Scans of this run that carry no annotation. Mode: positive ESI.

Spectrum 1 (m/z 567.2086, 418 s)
105.031 | 1
163.073 | 1
227.195 | 1
233.074 | 3
337.096 | 1
347.103 | 19
348.104 | 4
365.131 | 1
375.132 | 1
387.131 | 1
445.174 | 15
446.178 | 4
505.264 | 1
564.392 | 2
567.208 | 100

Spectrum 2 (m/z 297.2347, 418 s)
79.053 | 5
81.069 | 25
83.083 | 6
91.050 | 4
93.069 | 12
95.083 | 28
97.063 | 7
99.040 | 4
105.031 | 7
107.084 | 7
109.064 | 6
109.098 | 19
110.106 | 4
111.041 | 5
121.098 | 4
123.077 | 6
123.116 | 5
130.996 | 4
135.113 | 9
137.129 | 4
145.095 | 4
147.113 | 4
153.125 | 4
155.137 | 19
169.118 | 100
169.154 | 5
170.121 | 8
173.129 | 4
181.154 | 4
189.040 | 4
193.042 | 3
197.009 | 4
279.223 | 6
297.232 | 13

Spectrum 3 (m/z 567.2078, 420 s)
163.072 | 1
227.195 | 1
233.073 | 5
347.103 | 28
348.106 | 6
349.109 | 1
445.174 | 16
446.179 | 5
563.845 | 1
564.338 | 1
564.395 | 1
565.290 | 1
567.207 | 100

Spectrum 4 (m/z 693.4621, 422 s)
123.039 | 2
123.078 | 1
133.082 | 2
137.053 | 1
157.013 | 2
163.069 | 1
171.026 | 1
177.109 | 1
181.079 | 1
193.077 | 1
209.070 | 1
231.050 | 1
233.181 | 1
255.109 | 1
261.105 | 1
319.219 | 1
335.140 | 1
337.097 | 4
338.103 | 1
341.259 | 2
351.171 | 1
353.189 | 1
365.125 | 2
371.206 | 2
372.207 | 1
379.142 | 8
380.142 | 2
381.166 | 1
395.156 | 1
635.321 | 1
689.923 | 1
690.407 | 1
690.500 | 1
691.444 | 1
693.461 | 100

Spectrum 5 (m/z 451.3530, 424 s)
89.058 | 74
102.066 | 33
121.098 | 43
123.079 | 25
133.083 | 100
139.003 | 36
139.108 | 28
149.053 | 29
163.074 | 43
171.112 | 28
177.110 | 30
189.040 | 55
209.074 | 33
233.064 | 37
237.105 | 25
251.075 | 33
259.078 | 32
321.112 | 30
371.203 | 39
448.764 | 54

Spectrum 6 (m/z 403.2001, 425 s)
105.031 | 14
106.034 | 1
121.062 | 1
133.083 | 1
157.015 | 1
163.022 | 1
163.071 | 12
164.074 | 2
181.080 | 1
189.040 | 1
196.082 | 1
207.051 | 2
209.068 | 1
218.093 | 1
233.066 | 2
251.075 | 1
261.097 | 1
277.087 | 1
303.106 | 1
321.120 | 1
372.209 | 1
372.711 | 1
400.303 | 2
401.230 | 9
401.304 | 1
403.200 | 100

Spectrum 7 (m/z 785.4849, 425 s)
89.059 | 1
133.083 | 2
177.106 | 1
184.070 | 1
209.076 | 1
233.182 | 1
423.174 | 1
781.512 | 2
782.515 | 3
783.389 | 1
783.510 | 1
785.485 | 100

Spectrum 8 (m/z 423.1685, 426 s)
105.030 | 2
133.082 | 1
175.025 | 1
301.134 | 39
302.137 | 6
423.168 | 100

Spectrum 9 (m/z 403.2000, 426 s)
105.031 | 65
106.035 | 6
163.072 | 66
164.075 | 5
189.040 | 5
207.049 | 2
233.063 | 3
251.076 | 2
277.092 | 2
321.113 | 2
400.302 | 12
401.225 | 6
401.307 | 4
403.200 | 100

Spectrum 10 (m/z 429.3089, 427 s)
89.058 | 2
105.066 | 1
109.097 | 1
123.078 | 1
135.115 | 1
145.012 | 1
161.127 | 1
179.101 | 1
189.039 | 1
197.079 | 1
205.082 | 1
207.049 | 1
209.075 | 1
233.064 | 1
251.072 | 2
271.122 | 1
277.091 | 1
296.188 | 1
321.115 | 1
335.181 | 1
339.216 | 1
353.192 | 1
371.197 | 2
406.247 | 2
427.294 | 1
429.309 | 100

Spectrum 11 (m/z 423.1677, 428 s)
89.059 | 6
133.085 | 7
139.001 | 2
157.010 | 2
163.024 | 2
163.072 | 3
175.021 | 2
177.086 | 2
243.091 | 2
289.158 | 3
293.130 | 2
301.134 | 44
302.136 | 7
335.183 | 3
353.195 | 2
371.201 | 5
421.281 | 2
423.168 | 100

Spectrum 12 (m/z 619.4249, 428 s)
289.938 | 1
291.931 | 1
331.946 | 1
333.943 | 1
351.952 | 1
373.958 | 1
393.962 | 3
395.960 | 1
413.968 | 2
415.963 | 2
455.978 | 2
457.971 | 1
475.984 | 3
477.977 | 5
539.994 | 14
540.995 | 2
558.003 | 4
617.409 | 2
619.425 | 100

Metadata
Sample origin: Homo sapiens
Acquired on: maXis
Preparation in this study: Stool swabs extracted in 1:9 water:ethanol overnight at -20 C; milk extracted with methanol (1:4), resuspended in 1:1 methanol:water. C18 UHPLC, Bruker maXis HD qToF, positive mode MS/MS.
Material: infant stool
Clinical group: preterm infant
Method: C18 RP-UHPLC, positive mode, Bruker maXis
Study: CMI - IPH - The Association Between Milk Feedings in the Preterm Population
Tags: human, preterm infant, breastmilk, fecal, IPH
